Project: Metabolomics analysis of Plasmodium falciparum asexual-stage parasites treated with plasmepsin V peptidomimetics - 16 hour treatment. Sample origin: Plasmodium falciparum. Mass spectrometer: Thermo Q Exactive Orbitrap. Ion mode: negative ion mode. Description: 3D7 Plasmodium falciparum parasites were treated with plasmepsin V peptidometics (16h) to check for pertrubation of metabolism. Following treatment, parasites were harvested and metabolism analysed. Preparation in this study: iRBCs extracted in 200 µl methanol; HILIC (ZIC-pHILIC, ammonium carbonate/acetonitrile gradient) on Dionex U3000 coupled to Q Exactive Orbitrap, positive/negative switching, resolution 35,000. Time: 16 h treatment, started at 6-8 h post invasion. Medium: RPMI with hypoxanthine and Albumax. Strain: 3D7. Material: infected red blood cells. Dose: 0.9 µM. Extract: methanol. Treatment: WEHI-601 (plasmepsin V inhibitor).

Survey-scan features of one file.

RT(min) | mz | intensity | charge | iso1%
12.34 | 114.056 | 1.3e6 | 1 | 6
12.39 | 290.088 | 1.2e6 | 1 | 12
12.47 | 236.078 | 4.9e5 | - | -
12.55 | 287.052 | 1.4e6 | 1 | 11
12.63 | 451.329 | 3.7e6 | - | -
12.63 | 135.030 | 3.1e6 | 1 | 4
12.65 | 253.086 | 4.7e5 | 1 | 9
12.67 | 320.092 | 7.1e5 | 1 | 13
12.68 | 222.098 | 8.5e5 | 1 | 9
12.68 | 739.499 | 7.3e5 | - | -
12.70 | 452.332 | 1.0e6 | - | -
12.75 | 677.499 | 8.2e5 | 1 | 43
12.79 | 180.067 | 6.0e6 | 1 | 11
12.81 | 202.049 | 1.4e6 | 1 | 9
12.81 | 383.122 | 5.5e5 | 1 | 21
12.83 | 242.041 | 6.5e5 | - | -
12.83 | 308.013 | 4.4e5 | 1 | 12
12.84 | 179.056 | 8.2e6 | 1 | 6
12.84 | 191.056 | 1.4e6 | 1 | 9
12.99 | 100.986 | 5.0e5 | - | -
13.02 | 222.915 | 3.9e5 | - | -
13.07 | 156.943 | 5.3e5 | - | -
13.12 | 100.986 | 4.3e5 | - | -
13.15 | 290.088 | 2.0e6 | 1 | 13
13.27 | 204.913 | 4.6e5 | - | -
13.46 | 346.056 | 2.6e6 | 1 | 12
13.46 | 318.077 | 4.8e5 | 1 | 14
13.53 | 684.086 | 4.5e5 | 1 | 26
13.54 | 165.019 | 2.3e6 | - | -
13.54 | 96.970 | 3.9e5 | - | -
13.56 | 700.059 | 4.7e5 | 1 | 29
13.58 | 578.009 | 4.2e5 | 1 | 18
13.59 | 662.103 | 1.4e7 | 1 | 25
13.61 | 540.052 | 2.6e6 | 1 | 18
13.61 | 98.967 | 4.5e5 | - | -
13.67 | 219.028 | 4.6e5 | 1 | 9
13.67 | 844.185 | 3.6e5 | 1 | 43
13.69 | 377.130 | 7.7e5 | - | -
13.72 | 181.072 | 1.7e7 | 1 | 7
13.72 | 698.081 | 7.0e5 | 1 | 25
13.80 | 217.070 | 3.9e5 | - | -
13.83 | 195.051 | 2.0e7 | 1 | 7
13.84 | 217.048 | 4.8e7 | 1 | 7
13.84 | 165.041 | 2.5e6 | 1 | 5
13.86 | 318.096 | 3.7e5 | - | -
13.91 | 471.105 | 6.4e5 | 1 | 22
13.92 | 507.082 | 6.2e5 | 1 | 17
13.94 | 373.209 | 4.9e5 | 1 | 24
13.94 | 246.057 | 3.8e5 | - | -
13.97 | 275.054 | 4.9e6 | - | -
13.97 | 184.832 | 4.2e5 | - | -
13.97 | 332.697 | 3.9e5 | - | -
13.97 | 92.928 | 3.8e5 | - | -
13.99 | 258.764 | 3.9e5 | - | -
14.02 | 277.051 | 1.7e6 | - | -
14.02 | 245.078 | 1.5e6 | 1 | 10
14.02 | 263.134 | 7.2e5 | - | -
14.02 | 276.057 | 5.0e5 | - | -
14.03 | 166.028 | 6.3e5 | - | -
14.05 | 98.967 | 6.3e6 | - | -
14.07 | 130.051 | 1.7e6 | - | -
14.07 | 110.899 | 1.3e6 | - | -
14.08 | 197.808 | 1.5e6 | - | -
14.08 | 195.811 | 1.1e6 | - | -
14.08 | 199.805 | 7.4e5 | - | -
14.10 | 261.137 | 2.3e6 | - | -
14.10 | 191.056 | 6.8e5 | - | -
14.11 | 108.902 | 1.9e6 | - | -
14.11 | 714.479 | 1.6e6 | - | -
14.11 | 715.474 | 1.6e6 | 1 | 38
14.11 | 275.088 | 1.1e6 | 1 | 14
14.11 | 172.831 | 4.3e5 | - | -
14.13 | 215.033 | 1.4e8 | 1 | 7
14.13 | 96.970 | 1.6e7 | - | -
14.13 | 98.967 | 6.6e6 | - | -
14.13 | 134.895 | 7.4e5 | - | -
14.13 | 132.868 | 4.1e5 | - | -
14.13 | 168.836 | 4.1e5 | - | -
14.14 | 197.808 | 6.9e6 | - | -
14.14 | 195.811 | 5.5e6 | - | -
14.14 | 199.805 | 3.5e6 | - | -
14.14 | 162.839 | 1.5e6 | - | -
14.14 | 160.842 | 1.3e6 | - | -
14.14 | 164.836 | 5.2e5 | - | -
14.14 | 134.865 | 3.6e5 | - | -
14.16 | 487.306 | 1.1e7 | - | -
14.16 | 713.475 | 3.7e6 | - | -
14.16 | 380.009 | 7.5e5 | 1 | 20
14.16 | 214.992 | 6.4e5 | - | -
14.16 | 170.833 | 6.3e5 | - | -
14.16 | 215.061 | 4.8e5 | - | -
14.16 | 395.096 | 4.4e5 | - | -
14.16 | 290.963 | 3.9e5 | - | -
14.16 | 288.965 | 3.7e5 | - | -
14.17 | 215.011 | 1.1e6 | - | -
14.19 | 166.039 | 1.1e6 | - | -
14.20 | 306.077 | 4.0e7 | 1 | 12
14.20 | 489.303 | 3.8e6 | 1 | 31
14.20 | 488.309 | 3.1e6 | - | -
14.20 | 89.024 | 7.2e5 | - | -
